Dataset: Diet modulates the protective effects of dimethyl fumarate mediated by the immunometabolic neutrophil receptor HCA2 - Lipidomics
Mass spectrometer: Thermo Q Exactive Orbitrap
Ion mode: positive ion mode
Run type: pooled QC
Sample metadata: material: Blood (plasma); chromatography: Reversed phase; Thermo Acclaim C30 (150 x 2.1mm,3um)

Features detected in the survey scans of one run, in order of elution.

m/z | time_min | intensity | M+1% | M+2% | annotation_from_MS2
731.607 | 10.48 | 3.0e7 | 46 | 11 | C41H84N2O6P+
924.570 | 10.48 | 1.1e7 | 56 | 18 |
1668.192 | 10.48 | 7.6e6 | 92 | 53 |
1690.175 | 10.48 | 6.2e6 | 111 | - |
734.570 | 10.53 | 2.1e8 | 44 | 12 |
756.552 | 10.53 | 2.6e7 | 44 | - |
744.590 | 10.53 | 2.5e7 | 48 | 12 |
627.535 | 10.53 | 1.6e7 | 42 | - |
1616.159 | 10.59 | 7.5e6 | 102 | - |
1516.128 | 10.59 | 6.5e6 | 96 | 65 |
843.584 | 10.59 | 6.3e6 | 65 | 21 |
1595.178 | 10.64 | 1.1e7 | - | - |
1494.147 | 10.64 | 1.0e7 | 94 | 45 |
760.585 | 10.70 | 2.2e9 | 46 | 12 | C42H82NO8P [M+H]+
1520.162 | 10.70 | 1.5e8 | 96 | 49 |
782.566 | 10.70 | 1.4e8 | 46 | - | C42H82NNaO8P+
1542.143 | 10.70 | 7.1e7 | 104 | 52 |
1542.646 | 10.70 | 1.8e7 | 70 | 23 |
1162.356 | 10.70 | 1.4e7 | 155 | - |
1922.935 | 10.70 | 1.3e7 | - | - |
1922.434 | 10.70 | 1.2e7 | 86 | - |
1610.130 | 10.70 | 7.3e6 | 108 | 60 |
2301.721 | 10.70 | 6.5e6 | 179 | - |
1531.654 | 10.70 | 6.3e6 | 96 | - |
1546.175 | 10.76 | 2.9e7 | 92 | 45 |
1568.158 | 10.76 | 1.9e7 | 95 | - |
850.553 | 10.76 | 1.5e7 | 47 | 14 |
1175.364 | 10.76 | 5.9e6 | 124 | - |
684.203 | 10.82 | 3.4e7 | 61 | 47 |
808.582 | 10.82 | 3.2e7 | - | - |
1570.176 | 10.88 | 6.2e7 | 92 | 52 |
1592.159 | 10.88 | 1.8e7 | 117 | - |
603.534 | 10.88 | 9.0e6 | - | - |
810.601 | 10.93 | 2.5e9 | 51 | 14 | C46H84NO8P [M+H]+
1620.193 | 10.93 | 1.6e8 | 100 | 52 |
836.614 | 10.93 | 3.8e7 | 54 | 17 |
2022.965 | 10.93 | 6.5e6 | 70 | 44 |
1618.674 | 10.93 | 5.9e6 | 50 | 29 |
1212.372 | 10.93 | 5.8e6 | 148 | - |
2023.470 | 10.93 | 5.6e6 | 77 | 60 |
1642.174 | 10.98 | 5.0e7 | 112 | 60 |
810.680 | 10.98 | 1.5e7 | 49 | - |
1642.676 | 10.98 | 1.3e7 | 79 | 22 |
1237.378 | 10.98 | 9.9e6 | 164 | - |
1226.385 | 10.98 | 7.2e6 | 90 | - |
832.581 | 11.02 | 1.2e8 | 53 | - | C46H84NNaO8P+
900.569 | 11.09 | 1.5e7 | 57 | 18 |
1618.174 | 11.14 | 2.0e7 | 114 | - |
629.550 | 11.14 | 1.5e7 | 44 | - |
809.649 | 11.14 | 6.2e6 | - | - |
906.607 | 11.14 | 6.1e6 | - | - |
814.616 | 11.19 | 1.3e7 | - | - |
1546.179 | 11.19 | 7.9e6 | 114 | 54 |
1606.680 | 11.19 | 7.5e6 | 105 | - |
1213.882 | 11.19 | 5.7e6 | 111 | - |
786.601 | 11.25 | 3.7e9 | 49 | 14 | PC 36:2, C44H84NO8P [M+H]+
1572.194 | 11.25 | 3.4e8 | 100 | 51 |
1986.969 | 11.25 | 1.1e7 | 218 | - |
2393.274 | 11.25 | 8.7e6 | - | - |
1583.184 | 11.25 | 7.6e6 | 189 | - |
1594.676 | 11.28 | 2.8e7 | 79 | 21 |
786.526 | 11.28 | 2.4e7 | 53 | - |
786.541 | 11.28 | 1.9e7 | 53 | - |
2380.268 | 11.28 | 1.8e7 | 238 | - |
2379.769 | 11.28 | 1.4e7 | - | - |
786.504 | 11.28 | 7.7e6 | 56 | - |
2358.788 | 11.28 | 7.5e6 | 78 | - |
1190.390 | 11.28 | 6.8e6 | 137 | - |
1594.175 | 11.32 | 7.4e7 | 116 | 105 |
1201.380 | 11.32 | 1.8e7 | 150 | - |
808.581 | 11.38 | 1.5e8 | 50 | - |
1662.162 | 11.38 | 6.8e6 | 131 | 64 |
876.570 | 11.43 | 2.1e7 | 50 | 13 |
768.556 | 11.43 | 9.6e6 | 52 | - |
796.622 | 11.73 | 1.1e7 | 52 | 12 |
744.555 | 11.73 | 6.1e6 | 47 | 12 |
822.637 | 11.77 | 7.2e6 | 53 | - | PC O-40:5, C48H88NO7P [M+H]+
836.616 | 11.80 | 2.6e8 | 53 | 17 |
858.598 | 11.80 | 4.2e7 | 54 | 17 |
926.586 | 11.80 | 8.4e6 | 51 | 17 |
774.602 | 11.84 | 2.7e7 | 49 | 14 |
820.621 | 11.84 | 6.3e6 | 54 | - |
812.617 | 11.89 | 3.2e8 | 51 | 14 | C46H87NO8P+
834.598 | 11.89 | 4.8e7 | 53 | - | C46H86NNaO8P+
902.586 | 11.89 | 1.0e7 | 52 | 17 |
720.592 | 12.07 | 1.4e7 | 44 | 11 | C40H83NO7P+
746.608 | 12.13 | 3.0e7 | 47 | 12 |
824.617 | 12.15 | 1.4e7 | 51 | 15 | C47H86NO8P [M+H]+
1482.906 | 12.48 | 1.3e7 | 85 | 40 |
1504.887 | 12.48 | 7.8e6 | 84 | 40 |
1499.932 | 12.48 | 6.5e6 | 79 | 41 |
800.617 | 12.53 | 4.7e7 | 49 | 13 | C45H86NO8P [M+H]+
838.631 | 12.53 | 3.3e7 | 51 | 14 |
796.622 | 12.53 | 2.1e7 | 52 | 14 |
822.598 | 12.53 | 7.7e6 | 52 | - | C45H86NNaO8P+
860.614 | 12.53 | 5.7e6 | 54 | - |
758.223 | 12.58 | 1.1e8 | 74 | 61 |
834.598 | 12.58 | 2.6e7 | 49 | - | C46H86NNaO8P+
812.617 | 12.62 | 1.6e8 | 51 | - | C46H87NO8P+
605.475 | 12.62 | 7.5e6 | 42 | 8 | C35H66O6 [M+Na]+
902.586 | 12.62 | 5.4e6 | 52 | - | C49H86NNaO10P+
785.654 | 12.75 | 1.1e7 | 49 | 14 | C45H89N2O6P [M+H]+
1456.890 | 12.79 | 7.9e6 | 82 | 35 |
762.602 | 12.87 | 5.3e7 | 46 | 12 | C42H85NO8P+
784.584 | 12.87 | 9.1e6 | 44 | - |
759.638 | 12.87 | 6.8e6 | 48 | 14 | SM 38:1;O2, C43H87N2O6P [M+H]+
772.622 | 12.91 | 9.3e6 | 48 | 12 | PC O-36:2, C44H86NO7P [M+H]+
788.617 | 13.01 | 9.3e8 | 49 | 13 | C44H86NO8P [M+H]+
810.597 | 13.01 | 1.4e8 | 49 | - | C44H86NNaO8P+
1598.206 | 13.01 | 2.9e7 | 94 | 48 |
878.585 | 13.01 | 2.4e7 | 48 | 14 |
1576.224 | 13.01 | 2.2e7 | 101 | 52 |
1204.402 | 13.01 | 6.0e6 | 147 | - |
811.666 | 13.06 | 6.2e7 | 53 | 14 | C47H92N2O6P+
833.649 | 13.06 | 1.4e7 | 47 | 16 | C47H91N2O6P [M+Na]+
814.632 | 13.39 | 3.7e7 | 52 | 14 | PC 38:2, C46H88NO8P [M+H]+
785.655 | 13.39 | 1.0e7 | 51 | 13 | C45H89N2O6P [M+H]+
838.632 | 13.39 | 8.0e6 | 50 | 24 |
610.540 | 13.42 | 5.9e7 | 40 | 8 |
1198.092 | 13.42 | 1.7e7 | 74 | 30 |
570.548 | 13.42 | 9.8e6 | 38 | 8 |
605.585 | 13.42 | 7.9e6 | 36 | 8 |
799.672 | 13.93 | 6.5e6 | 52 | 15 | C46H92N2O6P+
802.632 | 14.33 | 6.2e6 | 49 | 14 | C45H89NO8P+
832.241 | 14.36 | 4.9e7 | 79 | 69 |
548.503 | 14.50 | 3.6e8 | 39 | 8 |
553.458 | 14.50 | 8.0e7 | 39 | 8 |
475.414 | 14.50 | 7.5e7 | 34 | 7 |
419.351 | 14.50 | 3.4e7 | 29 | 5 | C27H47O3+
569.432 | 14.50 | 1.1e7 | 41 | 8 |
1078.973 | 14.50 | 9.7e6 | 86 | 33 |
531.477 | 14.50 | 9.0e6 | 42 | 7 |
1083.928 | 14.50 | 8.3e6 | 78 | 33 |
799.668 | 14.61 | 6.2e6 | 48 | 14 | C46H92N2O6P+
643.527 | 14.71 | 6.0e6 | 44 | 10 |
633.507 | 14.74 | 2.9e7 | 39 | 9 | C37H70NaO6+
628.552 | 14.74 | 1.7e7 | 42 | 10 | TG 34:0, C37H70O6 [M+NH4]+
824.651 | 14.91 | 7.0e6 | 52 | 21 |
813.685 | 14.93 | 2.4e8 | 52 | 15 | C47H93N2O6P [M+H]+
835.665 | 14.93 | 7.7e7 | 53 | 15 | C47H93N2NaO6P+
1484.919 | 14.93 | 9.3e6 | 78 | 40 |
903.653 | 14.93 | 9.1e6 | 52 | 17 |
772.274 | 15.02 | 2.4e7 | 75 | 62 |
816.648 | 15.08 | 9.7e6 | 52 | 14 | PC 38:1, C46H90NO8P [M+H]+
790.633 | 15.12 | 9.1e6 | 49 | 13 | C44H89NO8P+
787.670 | 15.18 | 4.0e7 | 51 | 14 |
809.652 | 15.21 | 1.0e7 | 48 | 13 |
832.664 | 15.29 | 1.3e7 | 54 | 15 |
806.650 | 15.49 | 7.7e6 | 52 | 14 |
906.261 | 15.58 | 8.9e6 | 91 | 81 |
647.460 | 15.68 | 3.3e7 | 46 | 11 |
801.686 | 16.11 | 2.5e7 | 51 | 15 |
846.294 | 16.16 | 2.8e7 | 83 | 72 |
661.536 | 16.37 | 1.1e8 | 43 | 11 | C39H74NaO6+
656.582 | 16.37 | 1.1e8 | 44 | 10 | TG 36:0, C39H74O6 [M+NH4]+
1300.085 | 16.37 | 5.0e7 | 87 | 39 |
439.377 | 16.37 | 2.3e7 | 30 | 5 | C27H52O5 [M+H-H2O]+
677.510 | 16.37 | 8.2e6 | 43 | 13 |
670.611 | 16.59 | 8.6e6 | 46 | 11 |
837.682 | 16.82 | 1.1e7 | 52 | 14 |
815.701 | 16.85 | 4.7e7 | 52 | 15 |
834.679 | 16.96 | 7.4e6 | 53 | 15 |
920.313 | 17.02 | 1.2e7 | 90 | 82 |
684.613 | 17.66 | 1.5e8 | 47 | 12 | TG 38:0, C41H78O6 [M+NH4]+
689.567 | 17.66 | 1.3e8 | 44 | 11 | C41H78NaO6+
1356.148 | 17.66 | 6.4e7 | 92 | 43 |
467.408 | 17.66 | 4.0e7 | 31 | 5 | C29H55O4+
439.377 | 17.66 | 1.3e7 | 26 | 5 | C27H52O5 [M+H-H2O]+
705.541 | 17.66 | 8.7e6 | 46 | 17 |
994.328 | 17.69 | 8.7e6 | 91 | 84 |
710.628 | 17.72 | 1.9e7 | 48 | 18 | TG 40:1, C43H80O6 [M+NH4]+
715.583 | 17.72 | 1.8e7 | 48 | 11 |
1382.162 | 17.72 | 8.8e6 | 96 | 49 |
741.600 | 17.85 | 1.9e7 | 48 | 13 |
736.645 | 17.85 | 1.5e7 | 50 | 13 |
672.627 | 18.01 | 1.2e7 | 47 | 11 |
817.611 | 18.42 | 1.5e7 | 60 | 17 |
812.656 | 18.42 | 6.7e6 | 58 | 18 |
467.408 | 18.69 | 2.1e7 | 31 | 5 | C29H55O4+
712.644 | 18.71 | 1.7e8 | 48 | 12 | TG 40:0, C43H82O6 [M+NH4]+
738.659 | 18.71 | 1.1e8 | 50 | 15 |
717.599 | 18.71 | 1.0e8 | 48 | 13 | C43H82O6 [M+Na]+
743.614 | 18.71 | 6.1e7 | 51 | 15 |
495.439 | 18.71 | 4.9e7 | 35 | 7 |
1412.209 | 18.71 | 3.9e7 | 101 | 48 |
1438.224 | 18.71 | 3.7e7 | 99 | 51 |
521.455 | 18.71 | 3.3e7 | 38 | 7 | C33H62O5 [M+H-H2O]+
439.377 | 18.71 | 1.3e7 | 30 | 6 | C27H52O5 [M+H-H2O]+
1464.239 | 18.71 | 9.1e6 | 102 | 54 |
733.573 | 18.71 | 5.8e6 | 57 | 17 |
1407.253 | 18.71 | 5.5e6 | 98 | 52 | C86H168NO12+
764.675 | 18.86 | 2.0e7 | 54 | 15 |
769.630 | 18.86 | 1.8e7 | 50 | 15 |
942.753 | 18.88 | 1.4e7 | 67 | 24 | TG 58:11, C61H96O6 [M+NH4]+
992.769 | 18.88 | 1.3e7 | 71 | 28 | C65H98O6 [M+NH4]+
947.708 | 18.88 | 1.0e7 | 67 | 23 |
997.724 | 18.88 | 9.4e6 | 71 | 26 |
790.690 | 18.92 | 5.3e6 | 54 | 20 | TG 46:3, C49H88O6 [M+NH4]+
816.707 | 19.03 | 2.4e7 | 56 | 17 |
821.662 | 19.03 | 2.2e7 | 56 | 17 |
968.769 | 19.17 | 3.5e7 | 69 | 24 |
973.724 | 19.17 | 2.5e7 | 67 | 25 |
918.754 | 19.20 | 2.2e7 | 66 | - |
923.708 | 19.30 | 1.5e7 | 67 | 22 |
894.753 | 19.41 | 5.2e7 | 65 | - |
899.708 | 19.41 | 2.8e7 | 63 | 20 |
944.769 | 19.44 | 2.0e8 | 66 | 23 | TG 58:10, C61H98O6 [M+NH4]+
949.723 | 19.44 | 9.2e7 | 69 | 23 |
965.697 | 19.44 | 8.2e6 | 71 | 29 |
994.784 | 19.52 | 1.7e7 | 68 | - | C65H104NO6+
999.739 | 19.52 | 6.1e6 | 76 | - |
766.691 | 19.55 | 1.5e8 | 52 | 14 | TG 44:1, C47H88O6 [M+NH4]+
771.646 | 19.55 | 6.7e7 | 48 | 14 | C47H88O6 [M+Na]+
1494.287 | 19.55 | 2.3e7 | 103 | 54 |
495.440 | 19.55 | 2.2e7 | 34 | 6 |
549.487 | 19.55 | 1.9e7 | 39 | - |
521.456 | 19.55 | 1.8e7 | 33 | - | C33H61O4+
467.408 | 19.55 | 1.7e7 | 34 | 5 |
868.737 | 19.55 | 1.6e7 | 63 | - |
1520.303 | 19.55 | 1.3e7 | 99 | 53 |
873.693 | 19.55 | 6.7e6 | 53 | 18 |
740.675 | 19.60 | 1.5e8 | 50 | 13 |
745.630 | 19.60 | 6.8e7 | 49 | 13 |
523.471 | 19.60 | 2.5e7 | 36 | 7 |
1468.272 | 19.60 | 1.5e7 | 101 | 53 |
1546.319 | 19.64 | 5.4e6 | 114 | 64 |
818.722 | 19.67 | 7.3e7 | 60 | 17 |
792.706 | 19.67 | 5.1e7 | 56 | 16 |
823.677 | 19.67 | 3.1e7 | 56 | 16 |
970.785 | 19.71 | 6.2e7 | 71 | - | C63H104NO6+
925.724 | 19.71 | 5.7e7 | 62 | 22 |
797.661 | 19.71 | 2.4e7 | 53 | 17 |
975.740 | 19.76 | 2.6e7 | 70 | - |
844.738 | 19.79 | 5.0e7 | 58 | 19 | TG 50:4, C53H94O6 [M+NH4]+
849.693 | 19.79 | 2.4e7 | 59 | 18 |
875.709 | 19.83 | 3.7e7 | 64 | - |
896.770 | 19.92 | 4.7e8 | 62 | 21 |
901.724 | 19.92 | 1.4e8 | 63 | - |
599.502 | 19.92 | 2.9e7 | 42 | - |
1780.458 | 19.92 | 1.8e7 | 115 | 72 |
879.744 | 19.92 | 1.2e7 | 56 | 20 |
917.697 | 19.92 | 9.3e6 | 62 | 26 |
1754.442 | 19.92 | 6.9e6 | 112 | 73 |
996.800 | 19.97 | 1.1e7 | 79 | - | C65H106NO6+
1573.427 | 19.97 | 6.7e6 | 122 | 102 |
946.785 | 20.02 | 2.6e8 | 68 | - |
920.769 | 20.02 | 1.7e8 | 64 | - |
870.754 | 20.02 | 1.2e8 | 61 | 20 | TG 52:5, C55H96O6 [M+NH4]+
951.739 | 20.02 | 7.2e7 | 65 | - |
1804.458 | 20.02 | 7.4e6 | 138 | 87 |
1830.473 | 20.02 | 7.4e6 | 108 | 77 |
858.754 | 20.14 | 1.0e7 | 59 | - | TG 51:4, C54H96O6 [M+NH4]+
884.770 | 20.14 | 6.7e6 | 69 | - |
998.815 | 20.19 | 1.3e7 | 78 | - |
977.755 | 20.19 | 1.2e7 | 76 | - |
1833.492 | 20.19 | 5.8e6 | - | - |
943.713 | 20.19 | 5.5e6 | 59 | - |
922.785 | 20.22 | 3.7e8 | 68 | - | TG 56:7, C59H100O6 [M+NH4]+
896.770 | 20.22 | 3.1e8 | 63 | - |
927.739 | 20.22 | 8.3e7 | 66 | 22 |
972.800 | 20.22 | 6.3e7 | 71 | - | TG 60:10, C63H102O6 [M+NH4]+
799.677 | 20.22 | 5.9e7 | 56 | 16 |
1704.426 | 20.22 | 1.4e7 | 108 | - |
1678.411 | 20.22 | 1.1e7 | 114 | 101 |
1730.441 | 20.22 | 7.4e6 | 118 | - |
1807.477 | 20.22 | 6.5e6 | - | - |
623.502 | 20.22 | 5.3e6 | 39 | - |
794.722 | 20.27 | 2.5e8 | 54 | 15 |
820.738 | 20.27 | 1.9e8 | 57 | 18 |
768.707 | 20.27 | 1.3e8 | 52 | 14 |
825.693 | 20.27 | 4.2e7 | 56 | 17 | C51H94O6 [M+Na]+
521.456 | 20.27 | 3.2e7 | 34 | - |
773.662 | 20.27 | 3.0e7 | 54 | 12 |
495.440 | 20.27 | 2.5e7 | 33 | 6 |
549.487 | 20.27 | 2.5e7 | 38 | - | C35H65O4+
577.518 | 20.27 | 1.9e7 | 46 | 11 |
523.472 | 20.27 | 1.7e7 | 37 | - | C33H64O5 [M+H-H2O]+
551.503 | 20.27 | 1.3e7 | 37 | - |
1576.366 | 20.27 | 1.2e7 | 113 | 60 |
1602.381 | 20.27 | 1.2e7 | 107 | 62 |
1551.355 | 20.27 | 8.0e6 | - | - |
1757.461 | 20.27 | 6.6e6 | - | - |
1649.451 | 20.27 | 6.5e6 | 100 | 54 |
1572.415 | 20.27 | 5.5e6 | 61 | - |
846.754 | 20.32 | 3.6e8 | 59 | 18 | TG 50:3, C53H96O6 [M+NH4]+
851.709 | 20.32 | 6.9e7 | 60 | 20 |
573.487 | 20.32 | 2.0e7 | 46 | - |
547.471 | 20.32 | 1.4e7 | 33 | - | C35H64O5 [M+H-H2O]+
1654.412 | 20.32 | 1.2e7 | 112 | 54 |
1628.397 | 20.32 | 1.2e7 | 104 | 62 |
1675.472 | 20.32 | 5.5e6 | 126 | 72 |
1706.440 | 20.36 | 1.3e7 | 117 | 77 |
1701.488 | 20.36 | 8.8e6 | 127 | 72 |
872.770 | 20.41 | 1.2e9 | 61 | 20 |
898.785 | 20.41 | 1.1e9 | 63 | 21 |
948.800 | 20.41 | 1.7e8 | 67 | - |
877.725 | 20.41 | 1.4e8 | 63 | 20 |
903.739 | 20.41 | 1.3e8 | 65 | - |
575.503 | 20.41 | 7.8e7 | 40 | - | C37H67O4+
599.502 | 20.41 | 6.6e7 | 42 | - |
601.518 | 20.41 | 6.4e7 | 46 | - |
1758.474 | 20.41 | 3.5e7 | 117 | 83 |
1753.519 | 20.41 | 2.9e7 | 116 | 72 |
1732.458 | 20.41 | 2.7e7 | 123 | 81 |
855.744 | 20.41 | 2.3e7 | 73 | 20 |
1727.504 | 20.41 | 2.1e7 | 108 | 79 |
1784.488 | 20.41 | 2.0e7 | 100 | 61 |
881.759 | 20.41 | 1.9e7 | 62 | 20 |
1779.533 | 20.41 | 1.5e7 | - | - |
893.699 | 20.41 | 5.9e6 | 45 | 21 |
974.814 | 20.45 | 3.3e7 | 64 | - | C63H108NO6+
953.755 | 20.45 | 2.3e7 | 59 | - | C61H102O6 [M+Na]+
1808.487 | 20.45 | 7.3e6 | 127 | 92 |
910.783 | 20.45 | 6.0e6 | 63 | 31 | C58H104NO6+
1797.483 | 20.50 | 6.5e6 | 70 | - |
1000.831 | 20.54 | 1.3e7 | 69 | - |
808.739 | 20.54 | 9.0e6 | 53 | - | TG 47:1, C50H94O6 [M+NH4]+
929.755 | 20.59 | 7.4e7 | 65 | 23 |
860.770 | 20.59 | 3.7e7 | 59 | 18 | TG 51:3, C54H98O6 [M+NH4]+
955.770 | 20.59 | 1.4e7 | 64 | - |
865.726 | 20.59 | 9.4e6 | 64 | 19 | C54H98O6 [M+Na]+
1811.508 | 20.59 | 9.2e6 | 73 | - |
1836.519 | 20.59 | 6.0e6 | - | - |
891.741 | 20.59 | 5.9e6 | 54 | - |
1870.502 | 20.59 | 5.6e6 | 109 | 88 |
924.800 | 20.63 | 2.9e8 | 65 | - | TG 56:6, C59H102O6 [M+NH4]+
886.786 | 20.63 | 2.3e7 | 64 | - | TG 53:4, C56H100O6 [M+NH4]+
625.519 | 20.63 | 6.3e6 | 44 | - |
834.753 | 20.68 | 1.5e8 | 58 | 17 |
1641.564 | 20.68 | 9.0e7 | 106 | 60 |
1646.517 | 20.68 | 8.9e7 | 103 | 58 |
1665.488 | 20.68 | 4.0e7 | 107 | 68 |
1716.507 | 20.68 | 1.0e7 | - | - |
833.748 | 20.68 | 9.9e6 | - | - |
829.798 | 20.73 | 1.6e9 | 57 | 17 |
848.770 | 20.73 | 6.6e8 | 59 | 18 | TG 50:2, C53H98O6 [M+NH4]+
822.755 | 20.73 | 3.1e8 | 55 | 17 |
570.547 | 20.73 | 3.0e8 | 41 | 8 |
950.816 | 20.73 | 1.2e8 | 67 | - | TG 58:7, C61H104O6 [M+NH4]+
828.793 | 20.73 | 9.7e7 | - | - |
523.472 | 20.73 | 9.6e7 | 37 | 7 | C33H64O5 [M+H-H2O]+
549.487 | 20.73 | 6.9e7 | 40 | - | C35H66O5 [M+H-H2O]+
603.534 | 20.73 | 5.4e7 | 43 | 8 | C39H72O5 [M+H-H2O]+
853.725 | 20.73 | 4.9e7 | 63 | - | C53H98O6 [M+Na]+
1660.536 | 20.73 | 4.1e7 | - | - |
827.710 | 20.73 | 2.5e7 | 53 | 44 | C51H96O6 [M+Na]+
1717.516 | 20.73 | 2.3e7 | 94 | 55 |
569.541 | 20.73 | 2.3e7 | - | - |
976.831 | 20.73 | 2.2e7 | 64 | - | C63H110NO6+
1712.566 | 20.73 | 2.0e7 | 139 | - |
1653.490 | 20.73 | 1.1e7 | 117 | 53 |
912.800 | 20.73 | 7.8e6 | 69 | - |
874.786 | 20.77 | 2.3e9 | 62 | 20 |
900.800 | 20.77 | 1.1e9 | 64 | - |
601.518 | 20.77 | 1.6e8 | 40 | - |
575.503 | 20.77 | 1.4e8 | 38 | - | C37H67O4+
577.519 | 20.77 | 1.1e8 | 40 | 8 | C37H69O4+
796.738 | 20.77 | 6.7e7 | 54 | 18 | TG 46:0, C49H94O6 [M+NH4]+
1731.536 | 20.77 | 6.1e7 | 119 | 73 |
1686.554 | 20.77 | 4.0e7 | 124 | 72 |
1757.551 | 20.77 | 3.9e7 | 110 | 74 |
1705.521 | 20.77 | 3.7e7 | 112 | 66 |
1691.504 | 20.77 | 3.3e7 | 120 | 71 |
1710.474 | 20.77 | 2.6e7 | 117 | 53 |
551.503 | 20.77 | 2.4e7 | 35 | 6 |
1679.505 | 20.77 | 1.9e7 | 113 | 67 |
857.760 | 20.77 | 1.9e7 | 55 | 16 |
1684.458 | 20.77 | 1.6e7 | 92 | - |
1783.565 | 20.77 | 1.3e7 | 112 | 73 |
1658.445 | 20.77 | 7.3e6 | 114 | - |
1782.554 | 20.77 | 6.1e6 | - | - |
801.693 | 20.77 | 5.4e6 | 59 | 21 |
879.740 | 20.82 | 1.4e8 | 62 | 19 |
1736.488 | 20.82 | 4.1e7 | 124 | 77 |
1762.504 | 20.82 | 2.7e7 | 132 | 81 |
1788.520 | 20.82 | 1.1e7 | 108 | 65 |
916.809 | 20.82 | 6.3e6 | 49 | 20 |
884.779 | 20.82 | 5.6e6 | - | - |
905.755 | 20.86 | 8.7e7 | 63 | - |
926.816 | 20.91 | 2.3e8 | 66 | - | TG 56:5, C59H104O6 [M+NH4]+
688.602 | 20.91 | 1.0e7 | 55 | - |
627.534 | 20.91 | 5.4e6 | 43 | - |
862.786 | 20.95 | 5.1e7 | 62 | 17 | TG 51:2, C54H100O6 [M+NH4]+
931.771 | 20.95 | 4.4e7 | 64 | - | C59H104O6 [M+Na]+
888.801 | 20.95 | 4.4e7 | 64 | 22 |
957.787 | 20.95 | 1.4e7 | 69 | - |
867.741 | 20.95 | 1.2e7 | 60 | 18 |
837.773 | 20.95 | 1.2e7 | - | - |
893.757 | 20.95 | 1.1e7 | 68 | - |
810.755 | 20.95 | 8.5e6 | 56 | 17 |
952.831 | 21.00 | 9.2e7 | 66 | - | TG 58:6, C61H106O6 [M+NH4]+
978.847 | 21.00 | 2.0e7 | 67 | - | TG 60:7, C63H108O6 [M+NH4]+
914.816 | 21.00 | 1.8e7 | 68 | - |
714.618 | 21.04 | 3.9e8 | 55 | 15 | CE 22:6, C49H76O2 [M+NH4]+
719.573 | 21.04 | 9.4e7 | 58 | - |
1578.341 | 21.04 | 2.0e7 | 105 | 54 |
1283.140 | 21.04 | 1.2e7 | - | - |
1604.356 | 21.04 | 7.2e6 | 118 | 72 |
876.802 | 21.09 | 2.4e9 | 61 | 19 | TG 52:2, C55H102O6 [M+NH4]+
902.816 | 21.09 | 9.1e8 | 64 | 22 |
